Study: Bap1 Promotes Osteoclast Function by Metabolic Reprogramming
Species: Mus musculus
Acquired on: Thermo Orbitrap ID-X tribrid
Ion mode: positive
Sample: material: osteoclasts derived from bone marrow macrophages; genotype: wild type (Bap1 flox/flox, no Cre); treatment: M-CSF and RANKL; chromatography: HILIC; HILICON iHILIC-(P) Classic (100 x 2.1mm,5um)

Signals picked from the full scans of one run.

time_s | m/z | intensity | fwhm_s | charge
50 | 813.575 | 1.4e5 | 7 | -
50 | 858.528 | 1.2e5 | 7 | 1
50 | 796.568 | 1.0e5 | 7 | -
50 | 811.560 | 8.6e4 | 7 | -
50 | 821.533 | 8.5e4 | 7 | 1
50 | 852.574 | 5.5e4 | 8 | -
50 | 337.274 | 3.7e4 | 8 | -
50 | 867.517 | 3.5e4 | 7 | -
50 | 93.174 | 3.5e4 | 7 | -
50 | 843.517 | 3.1e4 | 7 | -
50 | 802.559 | 3.0e4 | 8 | -
50 | 845.533 | 2.4e4 | 7 | -
50 | 424.363 | 2.2e4 | 5 | -
50 | 807.565 | 2.1e4 | 7 | -
50 | 99.044 | 1.8e4 | 41 | -
51 | 810.528 | 1.9e5 | 10 | 1
51 | 387.289 | 1.4e5 | 7 | -
51 | 834.528 | 1.3e5 | 10 | 1
51 | 764.543 | 1.2e5 | 7 | 1
51 | 344.262 | 1.1e5 | 7 | -
51 | 372.293 | 1.1e5 | 8 | -
51 | 824.545 | 8.5e4 | 8 | -
51 | 462.174 | 8.4e4 | 5 | -
51 | 577.519 | 7.4e4 | 7 | -
51 | 360.257 | 6.3e4 | 7 | -
51 | 316.230 | 6.2e4 | 7 | -
51 | 826.559 | 5.6e4 | 12 | 1
51 | 93.173 | 5.1e4 | 7 | -
51 | 850.559 | 5.1e4 | 7 | -
51 | 819.565 | 4.2e4 | 7 | -
51 | 512.277 | 3.7e4 | 7 | -
51 | 823.599 | 3.2e4 | 10 | -
51 | 776.548 | 2.7e4 | 7 | -
53 | 392.254 | 1.9e5 | 13 | -
53 | 511.303 | 1.8e5 | 7 | 1
53 | 762.528 | 1.6e5 | 10 | 1
53 | 363.220 | 1.5e5 | 7 | -
53 | 557.288 | 1.3e5 | 7 | -
53 | 928.591 | 1.1e5 | 8 | 1
53 | 930.605 | 9.9e4 | 7 | 1
53 | 559.303 | 8.7e4 | 7 | -
53 | 627.535 | 8.0e4 | 7 | -
53 | 808.512 | 7.8e4 | 8 | 1
53 | 548.334 | 7.2e4 | 7 | -
53 | 539.277 | 6.8e4 | 7 | -
53 | 900.559 | 6.0e4 | 7 | 1
53 | 625.519 | 5.7e4 | 7 | -
53 | 880.590 | 5.2e4 | 7 | -
53 | 926.575 | 3.9e4 | 7 | -
53 | 882.528 | 2.7e4 | 7 | -
53 | 313.274 | 2.3e4 | 5 | -
53 | 800.545 | 2.0e4 | 7 | -
53 | 494.296 | 1.8e4 | 9 | -
55 | 341.154 | 1.9e5 | 7 | -
55 | 376.225 | 1.8e5 | 13 | -
55 | 396.195 | 1.3e5 | 8 | -
55 | 452.222 | 1.1e5 | 7 | -
55 | 590.382 | 1.1e5 | 7 | 1
55 | 546.356 | 8.2e4 | 8 | -
55 | 453.369 | 8.1e4 | 7 | -
55 | 786.528 | 7.7e4 | 8 | 1
55 | 358.234 | 7.4e4 | 7 | -
55 | 364.223 | 7.2e4 | 8 | -
55 | 477.273 | 6.3e4 | 7 | -
55 | 784.513 | 6.3e4 | 7 | -
55 | 544.340 | 5.4e4 | 7 | -
55 | 574.387 | 4.9e4 | 7 | -
55 | 618.413 | 4.3e4 | 7 | -
55 | 375.159 | 4.3e4 | 7 | -
55 | 760.512 | 4.2e4 | 7 | -
55 | 572.371 | 3.2e4 | 7 | -
55 | 597.361 | 2.9e4 | 7 | -
55 | 734.498 | 2.6e4 | 7 | -
56 | 279.170 | 1.9e5 | 8 | -
56 | 825.508 | 1.5e5 | 7 | -
56 | 455.323 | 1.4e5 | 7 | -
56 | 132.102 | 1.3e5 | 10 | -
56 | 473.279 | 1.3e5 | 17 | -
56 | 331.205 | 1.2e5 | 7 | -
56 | 166.086 | 1.1e5 | 10 | -
56 | 445.248 | 1.0e5 | 7 | -
56 | 445.302 | 9.6e4 | 7 | -
56 | 518.324 | 8.9e4 | 8 | -
56 | 583.381 | 8.8e4 | 7 | -
56 | 435.260 | 8.6e4 | 7 | -
56 | 251.128 | 8.5e4 | 5 | -
56 | 562.350 | 8.3e4 | 8 | 1
56 | 361.274 | 8.2e4 | 12 | -
56 | 449.276 | 7.3e4 | 7 | -
58 | 336.192 | 2.0e5 | 10 | -
58 | 401.276 | 1.5e5 | 7 | -
58 | 380.218 | 1.2e5 | 8 | -
58 | 433.211 | 1.2e5 | 12 | -
58 | 542.355 | 9.9e4 | 7 | -
58 | 392.186 | 9.7e4 | 8 | -
58 | 227.175 | 8.4e4 | 7 | -
58 | 504.284 | 6.4e4 | 12 | -
58 | 86.096 | 5.3e4 | 7 | -
58 | 506.297 | 4.9e4 | 5 | -
58 | 560.309 | 3.7e4 | 8 | -
60 | 443.286 | 1.7e5 | 7 | -
60 | 213.160 | 1.5e5 | 7 | -
60 | 447.226 | 8.8e4 | 22 | -
61 | 461.243 | 1.6e5 | 7 | -
61 | 316.187 | 1.4e5 | 7 | -
61 | 490.266 | 1.4e5 | 7 | -
61 | 352.187 | 1.3e5 | 22 | -
61 | 437.239 | 1.3e5 | 13 | -
61 | 102.128 | 1.0e5 | 10 | -
61 | 457.248 | 9.6e4 | 10 | -
63 | 144.982 | 1.9e5 | 13 | -
63 | 529.335 | 1.1e5 | 12 | -
63 | 146.980 | 8.0e4 | 13 | -
65 | 444.282 | 1.7e5 | 10 | -
65 | 382.245 | 1.6e5 | 10 | -
65 | 474.292 | 1.1e5 | 12 | -
66 | 862.631 | 2.0e5 | 12 | 1
66 | 558.319 | 1.7e5 | 7 | -
66 | 458.235 | 1.7e5 | 10 | -
66 | 256.263 | 1.3e5 | 10 | -
66 | 445.233 | 1.2e5 | 10 | -
66 | 441.208 | 1.1e5 | 10 | -
68 | 84.510 | 1.9e5 | 8 | -
68 | 368.229 | 1.9e5 | 8 | -
68 | 81.395 | 1.9e5 | 7 | -
68 | 775.604 | 1.9e5 | 7 | -
68 | 772.620 | 1.8e5 | 10 | 1
68 | 415.255 | 1.8e5 | 13 | -
68 | 89.842 | 1.7e5 | 7 | -
68 | 882.601 | 1.6e5 | 8 | -
68 | 86.953 | 1.4e5 | 8 | -
68 | 105.070 | 1.3e5 | 8 | -
68 | 557.330 | 1.3e5 | 12 | -
68 | 81.395 | 1.3e5 | 8 | -
68 | 864.647 | 1.2e5 | 10 | -
68 | 295.165 | 1.2e5 | 8 | -
68 | 207.159 | 1.2e5 | 7 | -
68 | 84.285 | 1.2e5 | 7 | -
68 | 765.562 | 1.0e5 | 18 | -
68 | 89.843 | 9.4e4 | 10 | -
68 | 861.619 | 9.0e4 | 8 | -
68 | 87.400 | 8.7e4 | 8 | -
70 | 442.266 | 2.0e5 | 17 | -
70 | 716.559 | 1.7e5 | 7 | -
70 | 754.575 | 1.7e5 | 8 | -
70 | 385.245 | 1.6e5 | 18 | -
70 | 355.132 | 1.2e5 | 8 | -
70 | 732.591 | 1.1e5 | 10 | -
71 | 270.191 | 2.0e5 | 5 | -
71 | 375.224 | 1.8e5 | 12 | -
71 | 652.412 | 1.7e5 | 5 | -
71 | 446.261 | 1.4e5 | 15 | -
71 | 543.314 | 1.0e5 | 17 | -
71 | 547.287 | 1.0e5 | 8 | -
71 | 118.065 | 9.1e4 | 22 | -
71 | 644.362 | 9.1e4 | 12 | -
71 | 125.071 | 4.8e4 | 12 | -
73 | 320.163 | 1.9e5 | 18 | -
73 | 288.290 | 1.6e5 | 8 | -
73 | 401.240 | 1.3e5 | 15 | -
73 | 263.139 | 1.3e5 | 7 | -
73 | 427.255 | 1.2e5 | 10 | -
73 | 513.303 | 9.6e4 | 15 | -
73 | 103.054 | 9.1e4 | 10 | -
73 | 359.193 | 7.7e4 | 13 | -
73 | 620.392 | 7.6e4 | 7 | -
75 | 330.202 | 2.0e5 | 10 | -
75 | 416.355 | 1.4e5 | 7 | -
75 | 86.096 | 1.3e5 | 18 | -
75 | 501.303 | 1.3e5 | 17 | -
75 | 247.166 | 1.3e5 | 10 | -
75 | 382.209 | 1.0e5 | 12 | -
75 | 488.272 | 8.0e4 | 12 | -
76 | 538.423 | 1.9e5 | 7 | -
76 | 401.185 | 1.4e5 | 8 | -
76 | 382.197 | 1.4e5 | 10 | -
76 | 217.155 | 1.3e5 | 12 | -
76 | 423.224 | 1.2e5 | 10 | -
76 | 414.358 | 1.2e5 | 8 | -
76 | 281.149 | 1.1e5 | 10 | -
76 | 498.238 | 8.8e4 | 10 | -
76 | 448.221 | 6.7e4 | 12 | -
78 | 538.387 | 2.0e5 | 7 | -
78 | 539.319 | 1.8e5 | 12 | -
78 | 484.277 | 1.7e5 | 15 | -
78 | 326.208 | 1.7e5 | 8 | -
78 | 480.282 | 1.6e5 | 7 | -
78 | 424.342 | 1.3e5 | 7 | -
78 | 173.128 | 1.1e5 | 7 | -
78 | 423.260 | 6.8e4 | 8 | -
80 | 458.261 | 2.0e5 | 17 | -
80 | 508.340 | 1.8e5 | 10 | -
80 | 386.326 | 1.7e5 | 7 | -
80 | 201.123 | 1.5e5 | 13 | -
81 | 187.144 | 1.9e5 | 8 | -
81 | 417.235 | 1.2e5 | 12 | -
83 | 320.182 | 1.9e5 | 10 | -
83 | 346.332 | 1.9e5 | 12 | -
83 | 114.091 | 1.4e5 | 8 | -
83 | 391.219 | 1.1e5 | 10 | -
